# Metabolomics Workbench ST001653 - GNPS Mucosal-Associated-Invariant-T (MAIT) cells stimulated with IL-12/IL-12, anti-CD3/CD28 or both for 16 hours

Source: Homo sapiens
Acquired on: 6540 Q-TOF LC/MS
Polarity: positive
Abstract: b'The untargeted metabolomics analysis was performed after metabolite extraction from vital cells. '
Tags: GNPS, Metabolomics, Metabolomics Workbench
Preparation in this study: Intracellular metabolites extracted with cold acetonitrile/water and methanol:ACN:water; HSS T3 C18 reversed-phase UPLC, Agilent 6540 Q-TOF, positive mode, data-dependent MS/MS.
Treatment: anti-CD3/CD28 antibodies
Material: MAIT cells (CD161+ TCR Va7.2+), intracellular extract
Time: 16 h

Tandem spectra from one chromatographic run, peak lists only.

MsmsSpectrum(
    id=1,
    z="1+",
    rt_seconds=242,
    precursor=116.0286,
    masses=[71.9291, 75.0009, 93.0489],
    heights=[30, 100, 12]
)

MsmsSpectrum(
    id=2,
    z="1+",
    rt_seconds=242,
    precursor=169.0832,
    masses=[64.9262, 70.9582, 70.9960, 71.9283, 80.9992, 82.0484, 88.9531, 89.9053, 90.9031, 95.9733, 97.9343, 104.9573, 113.0583, 114.0244, 114.0506, 120.9492, 122.9621, 124.9964, 125.0996, 128.9070, 128.9395, 129.9574, 147.9799, 153.0991],
    heights=[28, 73, 5, 21, 40, 5, 72, 42, 23, 37, 10, 100, 45, 27, 4, 17, 28, 14, 5, 56, 6, 38, 40, 33]
)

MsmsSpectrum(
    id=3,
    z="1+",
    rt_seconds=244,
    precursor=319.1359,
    masses=[69.0975, 139.0063, 142.9500, 164.9997, 165.0297, 206.8744, 218.8430, 218.8871, 236.8292, 236.8623, 249.1324, 256.9318, 296.9748, 301.1199, 301.2075, 301.2769, 319.1349],
    heights=[4, 26, 18, 15, 3, 8, 19, 3, 26, 4, 2, 20, 3, 4, 33, 4, 100]
)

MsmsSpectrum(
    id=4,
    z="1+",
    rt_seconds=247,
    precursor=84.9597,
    masses=[69.9370, 69.9707, 79.9415],
    heights=[100, 9, 58]
)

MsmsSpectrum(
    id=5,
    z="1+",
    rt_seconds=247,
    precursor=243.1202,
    masses=[76.9278, 76.9523, 76.9646, 84.9594, 104.0696, 104.1120, 115.9599, 121.8789, 123.1123, 123.1441, 126.0431, 147.0871, 151.0782, 151.1318, 186.1113, 190.1216, 238.1895],
    heights=[90, 8, 4, 45, 100, 3, 19, 52, 61, 3, 8, 15, 79, 4, 45, 27, 8]
)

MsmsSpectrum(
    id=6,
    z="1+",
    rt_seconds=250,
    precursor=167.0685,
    masses=[69.9308, 84.9594, 88.9058, 94.0626, 96.9376, 104.0553, 121.0833, 122.0309, 125.8719, 126.9474, 128.0182],
    heights=[6, 100, 14, 3, 11, 7, 9, 10, 13, 11, 6]
)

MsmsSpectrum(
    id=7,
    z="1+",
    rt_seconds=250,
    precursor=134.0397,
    masses=[60.9854, 62.9808, 63.0029, 75.0042, 83.0062, 88.9805, 92.8997, 92.9415, 93.0139, 104.0098, 116.9261],
    heights=[23, 28, 4, 9, 18, 32, 100, 4, 35, 22, 5]
)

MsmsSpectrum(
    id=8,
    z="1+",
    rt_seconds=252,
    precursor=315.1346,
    masses=[79.0529, 144.9922, 146.9872, 176.0152, 233.8575, 238.1415, 256.0965, 256.3055, 257.0983, 271.0387, 280.8363, 288.1313, 294.8566, 300.1113, 315.1300],
    heights=[13, 41, 10, 6, 13, 19, 100, 3, 13, 7, 7, 3, 8, 13, 7]
)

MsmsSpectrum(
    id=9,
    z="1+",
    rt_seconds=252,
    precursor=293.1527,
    masses=[80.9445, 96.9600, 120.0895, 123.0086, 129.8815, 152.0059, 152.0363, 192.2205, 208.9813, 233.9037, 234.1165, 235.1178, 236.1108, 256.8382],
    heights=[10, 7, 4, 5, 6, 13, 100, 3, 11, 3, 79, 4, 4, 11]
)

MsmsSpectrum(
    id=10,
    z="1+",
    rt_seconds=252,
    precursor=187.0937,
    masses=[72.9765, 74.9311, 96.0938, 96.9602, 100.9570, 101.9648, 104.9016, 120.9547, 120.9757],
    heights=[5, 27, 3, 8, 100, 27, 5, 17, 4]
)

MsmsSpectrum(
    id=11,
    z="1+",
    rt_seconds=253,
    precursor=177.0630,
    masses=[116.9221, 118.9223, 118.9543, 119.1069, 120.9531, 120.9988, 121.0740, 136.9193, 137.9187, 138.9338, 138.9612, 139.1389, 175.0076],
    heights=[39, 84, 5, 21, 100, 5, 6, 9, 11, 12, 97, 4, 22]
)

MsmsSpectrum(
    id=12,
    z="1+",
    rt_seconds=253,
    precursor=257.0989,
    masses=[83.0963, 94.0394, 98.9598, 98.9868, 105.0011, 113.9435, 115.0507, 122.9914, 145.1263, 154.9554, 163.0424, 163.0913, 172.8614, 194.9069, 198.9296, 198.9689, 222.9143, 239.0824],
    heights=[12, 45, 100, 6, 13, 11, 16, 21, 41, 81, 68, 6, 33, 28, 55, 5, 79, 10]
)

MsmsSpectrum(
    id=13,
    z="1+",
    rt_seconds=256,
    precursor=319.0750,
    masses=[73.9983, 75.0613, 80.9452, 96.9398, 96.9661, 96.9791, 127.1201, 127.1502, 127.1705, 188.0900, 194.7733, 214.9160, 256.8759, 292.9672, 293.0309, 315.3820, 316.0431, 319.0764],
    heights=[16, 33, 6, 42, 4, 3, 59, 8, 4, 26, 4, 16, 17, 28, 2, 6, 9, 100]
)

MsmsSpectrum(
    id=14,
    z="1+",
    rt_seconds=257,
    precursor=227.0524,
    masses=[81.0680, 81.1088, 96.9732, 96.9993, 108.0808, 108.1220, 108.1402, 109.0247, 113.9634, 118.9213, 134.8914, 137.9614, 145.9989, 168.0204, 168.0603, 211.0948, 211.1241, 211.1581, 227.0543],
    heights=[84, 3, 34, 5, 100, 10, 5, 27, 41, 52, 18, 72, 6, 45, 4, 69, 9, 5, 48]
)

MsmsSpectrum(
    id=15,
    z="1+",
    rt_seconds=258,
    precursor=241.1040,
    masses=[70.9579, 71.0018, 95.0586, 95.0960, 113.0146, 120.9374, 120.9860, 123.0123, 124.0394, 141.9735, 178.8970, 184.0939, 195.0226, 199.1093, 199.1503, 205.0682, 241.1009],
    heights=[33, 4, 70, 4, 22, 59, 3, 100, 44, 45, 9, 8, 19, 41, 5, 4, 35]
)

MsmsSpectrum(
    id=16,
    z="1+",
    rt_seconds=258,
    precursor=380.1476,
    masses=[117.0182, 117.0456, 130.0478, 191.1161, 234.0754, 234.1376, 235.0777, 235.1220, 266.9044, 281.9904, 317.1193, 317.1633, 343.3911, 347.7744],
    heights=[26, 4, 46, 18, 100, 7, 75, 5, 23, 25, 73, 11, 16, 13]
)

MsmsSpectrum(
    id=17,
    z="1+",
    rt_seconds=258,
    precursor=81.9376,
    masses=[65.9618, 66.0495, 71.0722, 72.9383, 72.9884, 81.9380],
    heights=[13, 6, 12, 46, 1, 100]
)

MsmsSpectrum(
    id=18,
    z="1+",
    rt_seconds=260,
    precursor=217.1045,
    masses=[71.1040, 98.9756, 104.9548, 111.0437, 127.9538, 131.1127, 136.0610, 136.0943, 136.9318, 150.9480, 198.9259, 217.1052],
    heights=[22, 79, 8, 100, 45, 12, 59, 4, 84, 13, 41, 24]
)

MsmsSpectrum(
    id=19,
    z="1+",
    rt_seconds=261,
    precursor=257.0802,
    masses=[70.9558, 105.1228, 111.0428, 113.9880, 117.9320, 131.0261, 142.9090, 144.0306, 146.8578, 155.1630, 156.1022, 174.0619, 174.1399, 174.1766, 176.9917, 180.9172, 186.8956, 187.8806, 198.9309, 199.9276, 216.2541, 216.8475, 220.8742, 230.8709, 241.1043],
    heights=[17, 7, 16, 6, 35, 21, 14, 10, 16, 17, 28, 4, 5, 5, 4, 23, 46, 4, 100, 28, 7, 6, 28, 26, 15]
)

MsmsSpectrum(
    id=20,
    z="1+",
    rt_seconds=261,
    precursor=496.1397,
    masses=[79.0524, 107.9911, 130.0499, 130.0990, 190.9687, 201.0699, 210.9980, 211.0198, 211.0827, 255.2031, 256.0901, 336.9130, 350.0900, 405.2924, 439.7205],
    heights=[33, 31, 100, 4, 14, 19, 48, 42, 4, 5, 62, 11, 17, 4, 7]
)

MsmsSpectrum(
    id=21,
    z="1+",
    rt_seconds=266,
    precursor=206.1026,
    masses=[72.0455, 72.0811, 84.0431, 118.0999, 120.0778, 120.1389, 120.9512, 124.0137, 132.9276, 136.9290, 136.9652, 137.9808, 141.9361, 144.9157, 149.9041, 149.9580, 150.9110, 162.0859, 166.0818, 167.9131, 167.9926],
    heights=[51, 4, 23, 4, 59, 4, 32, 10, 17, 71, 6, 51, 23, 60, 100, 5, 8, 33, 19, 18, 3]
)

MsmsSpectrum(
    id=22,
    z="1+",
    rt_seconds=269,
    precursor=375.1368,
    masses=[152.0681, 153.0506, 183.1013, 183.9171, 185.0423, 270.2018, 304.7964, 311.8329, 315.1033, 315.1778, 330.7515, 331.1887, 341.8603],
    heights=[42, 50, 17, 20, 100, 6, 20, 5, 46, 3, 36, 18, 14]
)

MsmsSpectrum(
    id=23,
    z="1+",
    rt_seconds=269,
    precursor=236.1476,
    masses=[70.0366, 84.9594, 84.9877, 85.0084, 87.9068, 87.9170, 97.8534, 102.1020, 130.9247, 134.8947, 135.8696, 147.9962, 155.0665, 165.0920, 178.9101],
    heights=[76, 100, 13, 4, 31, 14, 12, 13, 34, 12, 20, 20, 58, 20, 31]
)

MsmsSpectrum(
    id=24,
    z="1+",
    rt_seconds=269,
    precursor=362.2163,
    masses=[84.0814, 84.1125, 135.1085, 136.0597, 139.0045, 152.0515, 164.0651, 191.9403, 208.9692, 245.1161, 263.3038, 266.8241, 272.1927, 302.1408, 302.1834, 322.6976, 362.2148],
    heights=[100, 10, 3, 51, 51, 30, 20, 57, 34, 33, 20, 17, 5, 43, 8, 6, 31]
)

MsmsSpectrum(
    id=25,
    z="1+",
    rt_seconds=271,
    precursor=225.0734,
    masses=[74.0073, 90.9765, 101.9506, 101.9956, 116.0709, 120.9674, 138.9626, 138.9846, 140.9614, 146.9923, 147.0163, 151.0346, 151.0625, 151.0854, 151.1318, 165.9396, 170.1163, 170.1913, 180.9197, 180.9703, 197.9103, 225.0756],
    heights=[22, 51, 82, 4, 46, 32, 54, 9, 43, 68, 10, 51, 6, 67, 4, 27, 100, 4, 68, 4, 9, 90]
)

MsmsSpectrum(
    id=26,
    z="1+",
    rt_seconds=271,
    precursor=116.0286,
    masses=[66.0187, 72.9862, 74.9313, 74.9685, 86.0152, 89.9048],
    heights=[35, 100, 47, 4, 26, 76]
)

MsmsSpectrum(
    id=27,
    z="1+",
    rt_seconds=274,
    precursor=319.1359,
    masses=[64.0167, 64.0374, 82.9457, 137.0607, 162.8334, 202.8521, 202.9340, 219.0266, 226.8272, 241.8500, 245.1074, 245.7667, 276.2226, 284.8700, 319.1330],
    heights=[10, 1, 26, 5, 10, 20, 1, 3, 3, 1, 13, 1, 4, 6, 100]
)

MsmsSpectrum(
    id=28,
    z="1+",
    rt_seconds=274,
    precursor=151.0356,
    masses=[67.0198, 67.0564, 68.9817, 69.9816, 70.9572, 70.9645, 72.9351, 83.9385, 123.0652, 134.8912],
    heights=[14, 14, 100, 16, 10, 5, 9, 12, 5, 21]
)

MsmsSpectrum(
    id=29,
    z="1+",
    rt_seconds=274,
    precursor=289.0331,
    masses=[95.0852, 106.1435, 128.8711, 173.2033, 206.8875, 211.1463, 217.8601, 224.9024, 224.9455, 234.1865],
    heights=[100, 6, 66, 25, 79, 42, 88, 91, 12, 30]
)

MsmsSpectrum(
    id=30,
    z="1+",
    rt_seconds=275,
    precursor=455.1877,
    masses=[67.0766, 95.0463, 184.2119, 224.0387, 226.7755, 278.1324, 278.1920, 292.8116, 309.6687, 309.8455, 316.3524, 316.8160, 316.8618, 327.9762, 328.3448, 350.1875, 357.7867, 364.2100, 364.2611, 374.7583, 380.7622, 381.1497, 386.4378, 393.9502, 394.1712, 420.8620, 422.3434, 455.1856],
    heights=[6, 12, 6, 40, 7, 35, 2, 15, 9, 3, 4, 26, 3, 43, 5, 3, 9, 45, 5, 16, 4, 5, 4, 2, 19, 6, 9, 100]
)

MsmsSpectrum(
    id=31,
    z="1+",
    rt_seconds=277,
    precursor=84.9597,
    masses=[79.9424, 79.9723, 79.9941, 80.0051, 84.9584],
    heights=[100, 6, 5, 3, 41]
)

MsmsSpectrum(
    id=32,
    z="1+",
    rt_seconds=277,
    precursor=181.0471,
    masses=[95.9726, 97.9690, 99.9331, 100.9324, 109.9018, 122.9126, 141.9592, 151.0362],
    heights=[30, 100, 4, 10, 4, 7, 4, 4]
)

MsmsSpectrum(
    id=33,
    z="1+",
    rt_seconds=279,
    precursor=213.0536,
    masses=[71.0682, 75.0267, 75.0522, 79.0525, 84.9582, 84.9865, 85.9438, 85.9886, 86.0832, 97.9672, 105.0004, 122.0265, 123.9601, 138.9352, 155.1313, 166.9170, 168.1005, 196.0604, 196.1542, 197.2306],
    heights=[26, 55, 4, 31, 100, 8, 89, 4, 6, 48, 15, 50, 34, 71, 5, 8, 40, 27, 42, 7]
)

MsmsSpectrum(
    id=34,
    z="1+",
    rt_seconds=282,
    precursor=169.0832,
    masses=[83.9490, 83.9718, 83.9898, 83.9978, 84.1000, 85.1092, 88.9076, 89.0791, 89.9392, 92.9659, 95.0302, 96.0783, 96.1040, 96.9397, 98.9364, 98.9695, 111.9770, 112.9576, 126.0792, 134.9673, 134.9890, 145.1279],
    heights=[61, 10, 3, 4, 23, 6, 35, 5, 100, 16, 9, 54, 6, 53, 67, 5, 38, 33, 62, 51, 11, 27]
)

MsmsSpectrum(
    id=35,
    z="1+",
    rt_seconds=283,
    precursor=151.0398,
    masses=[66.0182, 68.9815, 69.0166, 69.0661, 70.9793, 111.9270, 122.0580, 142.9650],
    heights=[26, 100, 4, 8, 27, 36, 20, 3]
)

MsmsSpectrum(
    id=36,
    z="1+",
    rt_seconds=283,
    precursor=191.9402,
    masses=[95.0490, 95.0632, 95.9133, 97.0637, 104.9580, 105.0715, 107.0445, 108.9951, 109.9907, 115.0788, 122.9689, 122.9959, 123.9673, 132.9017, 132.9368, 134.8917, 135.8955, 136.0467, 139.0748, 150.9180, 169.9418, 175.9199, 177.0767, 181.2172, 186.1672],
    heights=[5, 14, 10, 31, 68, 19, 12, 36, 40, 14, 60, 8, 29, 49, 4, 66, 12, 43, 32, 51, 11, 100, 7, 13, 5]
)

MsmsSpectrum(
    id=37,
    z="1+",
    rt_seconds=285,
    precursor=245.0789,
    masses=[73.0276, 73.0537, 96.9589, 110.9806, 112.9987, 114.0427, 117.1293, 121.8749, 123.0894, 143.9487, 144.0023, 144.0444, 159.9707, 160.0400, 171.1665, 186.9511, 188.9033, 215.0920],
    heights=[100, 4, 27, 9, 6, 24, 6, 21, 42, 84, 5, 35, 92, 4, 15, 45, 34, 22]
)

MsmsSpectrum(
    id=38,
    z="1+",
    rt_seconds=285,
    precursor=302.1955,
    masses=[84.9579, 97.9690, 112.1126, 112.1429, 129.0500, 148.0721, 153.0184, 154.9972, 229.0685, 231.0798, 264.9662, 271.8225, 271.8639, 271.9055, 272.2696, 302.1936],
    heights=[44, 50, 37, 5, 89, 65, 48, 51, 14, 17, 20, 100, 11, 5, 17, 85]
)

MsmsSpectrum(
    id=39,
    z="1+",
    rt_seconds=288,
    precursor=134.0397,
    masses=[64.9786, 75.0027, 75.0292, 86.0187, 86.0960, 92.8980, 93.0127, 93.0349, 93.0758, 98.0135, 104.0092],
    heights=[35, 100, 10, 89, 28, 89, 39, 7, 12, 59, 28]
)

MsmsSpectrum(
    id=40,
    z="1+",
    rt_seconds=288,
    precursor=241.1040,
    masses=[74.9303, 74.9693, 100.0751, 144.9919, 151.0038, 153.8902, 169.1309, 201.8572, 226.7650, 227.0438],
    heights=[81, 4, 100, 75, 27, 16, 7, 26, 5, 33]
)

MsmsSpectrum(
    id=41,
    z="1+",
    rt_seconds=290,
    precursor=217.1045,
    masses=[80.9491, 84.9603, 100.9311, 101.0592, 101.0993, 112.9893, 115.0057, 116.8840, 132.9419, 134.9089, 136.9301, 136.9848, 140.9337, 140.9587, 142.1217, 143.1228, 173.0495, 180.9303, 198.8569, 217.1035],
    heights=[12, 5, 37, 100, 5, 40, 67, 5, 23, 24, 24, 3, 33, 5, 63, 16, 50, 6, 22, 38]
)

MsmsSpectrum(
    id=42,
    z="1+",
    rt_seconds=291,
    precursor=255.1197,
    masses=[84.9587, 128.0007, 132.0639, 166.0962, 170.9223, 170.9580, 170.9773, 197.0135, 198.9295, 216.9377, 220.1764, 232.7505, 244.8020, 244.8790, 255.1160],
    heights=[100, 35, 55, 30, 54, 8, 5, 38, 70, 85, 13, 8, 10, 21, 54]
)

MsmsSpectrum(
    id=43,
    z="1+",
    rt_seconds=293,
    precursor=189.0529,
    masses=[62.9292, 84.9622, 86.0941, 86.1200, 87.9655, 88.0335, 89.1113, 130.9058, 130.9418, 132.9020, 132.9494, 132.9590, 143.1142, 149.9038, 177.9816, 183.1604, 185.8911],
    heights=[22, 48, 71, 7, 12, 18, 6, 42, 57, 100, 4, 7, 65, 41, 28, 8, 32]
)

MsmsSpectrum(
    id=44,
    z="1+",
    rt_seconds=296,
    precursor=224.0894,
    masses=[72.9358, 72.9758, 87.8952, 97.9458, 97.9787, 99.9787, 109.9769, 113.9622, 114.0060, 141.9706, 142.0220, 142.9362, 142.9753, 146.8587, 146.8715, 156.8901, 156.9217, 156.9478, 157.8863, 158.1050, 169.1014, 178.8981, 185.8843, 185.9204, 209.1160],
    heights=[100, 5, 14, 75, 5, 4, 28, 57, 3, 72, 6, 58, 5, 29, 14, 91, 13, 5, 21, 13, 44, 28, 61, 6, 15]
)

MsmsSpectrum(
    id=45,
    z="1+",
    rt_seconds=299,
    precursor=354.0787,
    masses=[74.0063, 74.0564, 90.9758, 103.8836, 112.0388, 159.9908, 160.0577, 162.0013, 164.9193, 165.0826, 177.0308, 177.0674, 190.0365, 197.0962, 209.0105, 210.8745, 210.9020, 215.9486, 240.8825, 248.1823, 258.0574, 270.8045, 270.8878, 344.7786],
    heights=[100, 4, 52, 13, 10, 7, 23, 44, 4, 11, 86, 12, 8, 5, 37, 54, 9, 5, 3, 20, 11, 60, 32, 14]
)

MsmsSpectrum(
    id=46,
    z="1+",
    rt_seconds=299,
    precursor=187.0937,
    masses=[77.0376, 100.9525, 101.9639, 104.9572, 105.0076, 107.9233, 112.9540, 115.9578, 115.9769, 128.9587, 132.1211, 143.0270, 169.0030],
    heights=[100, 9, 41, 69, 6, 9, 43, 24, 3, 13, 15, 33, 49]
)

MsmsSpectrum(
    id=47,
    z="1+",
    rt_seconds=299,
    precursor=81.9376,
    masses=[67.9608, 76.4858, 81.9386],
    heights=[98, 100, 80]
)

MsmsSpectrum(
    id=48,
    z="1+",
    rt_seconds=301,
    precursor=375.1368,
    masses=[83.0201, 83.0630, 84.0440, 109.0803, 109.1154, 152.0671, 152.0843, 164.0568, 178.9388, 185.0409, 185.0874, 185.1147, 204.8911, 210.8503, 227.0408, 242.8197, 290.8358, 293.2577, 312.9972, 315.1022, 337.2682, 357.9644],
    heights=[51, 3, 29, 32, 3, 58, 25, 7, 10, 100, 5, 3, 12, 7, 59, 28, 19, 17, 6, 9, 7, 6]
)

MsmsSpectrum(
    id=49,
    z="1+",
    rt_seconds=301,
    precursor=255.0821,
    masses=[69.0542, 72.0836, 84.9603, 92.9651, 112.9137, 125.1191, 127.0074, 127.0646, 132.1034, 132.1460, 135.0914, 137.9816, 138.0225, 138.0728, 151.0372, 156.0106, 156.0487, 198.9290, 198.9738, 198.9956, 200.1444, 200.1927, 216.9408, 216.9717, 243.1174],
    heights=[6, 26, 5, 18, 17, 11, 51, 3, 74, 3, 64, 94, 100, 8, 22, 79, 10, 86, 10, 29, 88, 5, 31, 5, 8]
)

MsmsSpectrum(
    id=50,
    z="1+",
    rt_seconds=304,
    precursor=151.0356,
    masses=[62.9543, 66.0166, 68.9828, 69.0051, 69.0194, 70.9793, 74.9297, 77.0047, 97.9696, 108.9714],
    heights=[12, 18, 100, 6, 4, 42, 14, 26, 14, 9]
)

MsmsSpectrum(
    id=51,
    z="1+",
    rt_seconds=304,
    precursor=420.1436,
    masses=[128.0236, 128.0469, 128.0751, 150.9762, 219.8711, 242.7770, 273.0892, 274.0874, 289.2855, 317.7338, 328.2155, 330.8776, 393.9069, 393.9423],
    heights=[49, 7, 3, 26, 16, 8, 35, 13, 100, 14, 36, 4, 22, 4]
)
